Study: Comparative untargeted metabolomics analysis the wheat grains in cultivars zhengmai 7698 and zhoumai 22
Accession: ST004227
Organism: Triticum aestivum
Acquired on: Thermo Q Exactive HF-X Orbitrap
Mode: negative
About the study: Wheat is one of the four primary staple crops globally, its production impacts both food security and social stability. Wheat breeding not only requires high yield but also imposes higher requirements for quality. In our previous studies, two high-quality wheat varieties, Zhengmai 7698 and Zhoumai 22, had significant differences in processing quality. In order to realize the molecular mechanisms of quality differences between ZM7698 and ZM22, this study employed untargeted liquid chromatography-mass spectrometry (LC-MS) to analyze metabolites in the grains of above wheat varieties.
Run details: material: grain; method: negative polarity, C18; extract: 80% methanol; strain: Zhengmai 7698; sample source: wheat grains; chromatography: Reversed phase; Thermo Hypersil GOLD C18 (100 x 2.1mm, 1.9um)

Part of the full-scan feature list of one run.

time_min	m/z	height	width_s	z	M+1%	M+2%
1.39	189.0398	1.4e6	12	-	-	-
1.40	337.0780	7.1e6	10	-	-	-
1.40	639.1961	6.4e6	12	-	-	-
1.40	502.9522	5.8e6	4	-	-	-
1.40	503.3621	5.5e6	4	-	-	-
1.40	521.1723	5.3e6	10	1	46	-
1.40	873.2733	5.1e6	7	1	39	-
1.40	740.2478	4.9e6	6	-	-	-
1.40	485.1508	4.7e6	9	-	-	-
1.40	1313.4254	4.3e6	12	-	-	-
1.40	1207.3594	4.1e6	9	1	49	-
1.40	112.0374	3.8e6	10	-	-	-
1.40	549.3964	3.8e6	4	-	-	-
1.40	223.0280	3.4e6	6	-	-	-
1.40	548.9260	3.3e6	5	-	-	-
1.40	884.2563	3.2e6	8	-	-	-
1.40	653.2157	3.0e6	14	-	-	-
1.40	519.1567	2.8e6	9	-	-	-
1.40	371.1195	2.6e6	10	-	-	-
1.40	180.0587	2.6e6	6	-	-	-
1.40	489.1462	2.5e6	10	-	-	-
1.40	398.1302	2.4e6	8	-	-	-
1.40	611.1939	2.4e6	10	-	-	-
1.40	218.0665	2.3e6	8	-	-	-
1.40	801.2493	2.2e6	11	-	-	-
1.40	125.7928	1.8e6	12	-	-	-
1.40	1159.3779	1.8e6	8	-	-	-
1.40	129.9320	1.8e6	9	-	-	-
1.40	249.0616	1.8e6	6	-	-	-
1.40	112.1490	1.7e6	10	-	-	-
1.40	283.0682	1.5e6	9	-	-	-
1.40	129.9346	1.5e6	3	-	-	-
1.40	255.0544	1.4e6	11	-	-	-
1.40	1275.4060	1.1e6	6	-	-	-
1.41	1205.3601	7.5e6	9	-	-	-
1.41	850.2258	7.2e6	10	1	37	-
1.41	799.2367	5.9e6	21	-	-	-
1.41	111.9284	5.8e6	10	-	-	-
1.41	132.9844	5.2e6	6	-	-	-
1.41	133.0190	5.1e6	14	-	-	-
1.41	113.0231	4.8e6	11	-	-	-
1.41	221.5090	4.4e6	10	-	-	-
1.41	648.1987	4.4e6	11	-	-	-
1.41	145.0132	4.4e6	5	-	-	-
1.41	285.0650	3.8e6	10	-	-	-
1.41	603.1437	3.6e6	18	-	-	-
1.41	300.9882	3.3e6	9	-	-	-
1.41	693.2105	3.2e6	9	-	-	-
1.41	578.1944	3.0e6	9	-	-	-
1.41	125.0233	2.8e6	11	-	-	-
1.41	875.2871	2.5e6	5	-	-	-
1.41	195.0327	2.5e6	11	-	-	-
1.41	1197.3768	2.1e6	5	-	-	-
1.41	1475.4807	2.1e6	9	1	84	-
1.41	131.0339	2.0e6	22	-	-	-
1.41	430.1283	2.0e6	7	-	-	-
1.41	972.2979	2.0e6	9	-	-	-
1.41	175.0240	1.9e6	12	-	-	-
1.41	313.1141	1.8e6	13	-	-	-
1.41	259.0573	1.7e6	5	-	-	-
1.41	509.1990	1.7e6	11	-	-	-
1.41	947.3101	1.6e6	3	-	-	-
1.41	237.0806	1.3e6	7	-	-	-
1.41	158.0449	1.3e6	4	-	-	-
1.41	728.2142	1.2e6	6	-	-	-
1.42	1331.4351	7.2e6	8	1	54	33
1.42	619.1733	6.7e6	10	-	-	-
1.42	323.0985	4.8e6	11	-	-	-
1.42	592.1815	3.0e6	9	-	-	-
1.42	967.3162	2.8e6	10	1	56	-
1.42	125.7901	2.5e6	12	-	-	-
1.42	825.2532	2.4e6	9	-	-	-
1.42	203.0192	2.4e6	9	-	-	-
1.42	462.1544	2.0e6	10	-	-	-
1.42	925.2437	1.7e6	13	-	-	-
1.42	174.0117	1.6e6	7	-	-	-
1.42	1291.4191	1.5e6	8	-	-	-
1.42	463.1455	1.5e6	4	-	-	-
1.43	447.1362	6.2e6	10	-	-	-
1.43	595.1888	4.7e6	9	-	-	-
1.43	471.1358	3.5e6	8	-	-	-
1.43	341.0706	3.5e6	10	-	-	-
1.43	1314.4264	3.5e6	8	1	53	-
1.43	503.0935	3.1e6	6	-	-	-
1.43	707.2734	2.4e6	10	-	-	-
1.43	341.1532	1.6e6	4	-	-	-
1.43	696.2277	1.6e6	8	-	-	-
1.43	252.9940	1.5e6	5	-	-	-
1.44	133.0176	7.8e6	9	-	-	-
1.44	133.0202	7.1e6	2	-	-	-
1.44	144.0445	6.5e6	4	-	-	-
1.44	341.2222	6.4e6	5	-	-	-
1.44	133.0407	4.8e6	6	-	-	-
1.44	230.0667	2.5e6	6	-	-	-
1.44	611.1450	2.2e6	12	-	-	-
1.44	1153.3782	2.1e6	10	-	-	-
1.44	133.0032	2.1e6	8	-	-	-
1.44	160.0606	2.0e6	9	-	-	-
1.44	504.3708	1.3e6	3	-	-	-
1.45	341.1285	6.8e6	11	-	-	-
